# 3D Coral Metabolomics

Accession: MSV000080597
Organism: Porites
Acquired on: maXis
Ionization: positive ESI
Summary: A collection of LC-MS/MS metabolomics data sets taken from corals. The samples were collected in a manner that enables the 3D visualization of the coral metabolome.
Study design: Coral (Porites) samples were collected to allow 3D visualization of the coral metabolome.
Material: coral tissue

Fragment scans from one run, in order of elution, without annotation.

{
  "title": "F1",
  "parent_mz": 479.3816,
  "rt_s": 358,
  "mzs": [104.1044,119.0832,135.0938,138.0488,143.0565,166.0124,180.0621,188.0468,221.0293,228.1250,293.0423,420.3076,421.3093,422.3173],
  "intensities": [5.16,5.42,5.69,9.63,5.77,6.21,11.99,7.53,5.34,6.30,5.16,100.00,21.69,7.17]
}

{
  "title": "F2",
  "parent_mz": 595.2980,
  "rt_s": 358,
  "mzs": [121.0611,175.0399,179.0683,180.0752,182.0600,229.9872,253.9914,419.8822,420.3090,421.3135,422.3015,423.7057,544.9866,583.2858],
  "intensities": [9.31,7.14,7.40,7.14,6.76,7.01,8.04,8.42,100.00,32.79,11.10,7.14,7.27,7.27]
}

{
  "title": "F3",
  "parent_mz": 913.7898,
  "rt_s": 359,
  "mzs": [271.9306,327.7707,342.1513,377.1242,386.8914,420.3070,423.1470,457.3990,458.4086,479.3771,541.6735,577.6392,634.9340,681.1617],
  "intensities": [11.86,11.86,11.13,14.42,10.77,10.40,10.58,100.00,43.24,14.97,10.95,10.22,10.40,10.77]
}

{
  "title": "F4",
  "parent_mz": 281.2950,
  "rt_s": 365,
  "mzs": [97.1050,97.9924,105.0691,111.0938,116.0571,121.0261,125.1101,149.0231,161.0808,180.0913,201.0403,202.0450,219.0538,281.2963],
  "intensities": [10.31,15.25,11.66,16.82,11.66,19.29,12.56,16.37,10.99,13.67,9.86,11.66,15.03,100.00]
}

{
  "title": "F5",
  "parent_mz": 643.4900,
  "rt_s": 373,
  "mzs": [137.0532,264.1170,340.1649,357.1461,380.3154,381.3193,439.3814,440.3922,593.4480,594.4459,595.4599,626.4810,641.4648,643.4913],
  "intensities": [13.26,12.12,12.88,20.64,87.50,25.00,18.37,18.37,26.51,21.22,15.72,16.10,12.50,100.00]
}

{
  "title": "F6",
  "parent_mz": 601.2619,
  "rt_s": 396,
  "mzs": [80.9461,139.8319,158.9985,165.0916,183.1075,192.9937,211.0434,270.9856,380.3051,389.1900,473.3356,475.3141,583.0649,601.2618],
  "intensities": [7.04,7.29,7.04,7.29,7.16,10.55,10.30,9.55,7.54,8.67,8.42,7.41,8.67,100.00]
}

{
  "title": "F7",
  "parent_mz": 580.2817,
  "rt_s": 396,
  "mzs": [176.0697,181.1224,230.9929,243.9486,251.0032,258.2447,313.2729,314.2647,353.2672,354.2690,355.2708,371.9883,395.2843,566.2441],
  "intensities": [8.54,9.72,9.72,8.84,10.90,8.69,8.39,9.28,100.00,18.70,14.72,8.84,9.28,9.72]
}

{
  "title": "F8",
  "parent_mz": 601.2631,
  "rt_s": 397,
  "mzs": [129.0540,224.2654,231.0225,270.9882,286.9706,313.1113,345.0129,371.8620,379.0106,380.3081,453.3334,473.3029,474.3094,601.2619],
  "intensities": [9.91,8.65,7.90,13.05,8.40,7.15,8.03,6.90,7.03,8.03,8.03,9.66,6.90,100.00]
}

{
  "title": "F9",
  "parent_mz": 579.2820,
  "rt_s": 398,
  "mzs": [126.0301,157.1093,174.0316,239.2417,261.0348,267.2604,301.1388,302.1483,313.2699,353.2644,354.0154,354.2710,394.3259,396.2852],
  "intensities": [12.12,10.96,10.96,14.61,11.92,10.77,100.00,20.58,20.76,64.60,10.96,28.86,10.96,13.07]
}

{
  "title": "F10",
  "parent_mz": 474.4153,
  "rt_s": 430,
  "mzs": [112.9980,138.9073,140.9129,144.0999,157.0992,160.1184,251.0537,289.7813,331.1372,358.2633,371.1608,389.3078,441.1174,474.4184],
  "intensities": [18.43,15.89,13.83,13.37,15.89,15.67,15.89,16.36,13.37,14.75,15.89,14.28,15.67,100.00]
}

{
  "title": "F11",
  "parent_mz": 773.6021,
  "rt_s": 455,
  "mzs": [80.9442,150.0247,151.0760,290.8342,380.3155,392.6955,428.6972,430.6974,439.3890,492.6612,493.2923,755.6041,771.5965,773.6024],
  "intensities": [6.22,7.34,6.42,6.32,11.21,6.73,6.73,8.36,8.97,6.83,6.52,7.03,9.58,100.00]
}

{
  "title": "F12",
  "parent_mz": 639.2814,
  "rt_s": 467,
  "mzs": [465.2277,479.2432,481.2616,507.2693,535.2717,536.2704,563.2676,564.2750,565.2739,566.2869,567.2953,568.2998,595.2854,639.2763],
  "intensities": [11.08,11.01,11.70,11.01,25.32,11.43,23.67,14.17,14.38,38.48,100.00,34.28,15.55,13.49]
}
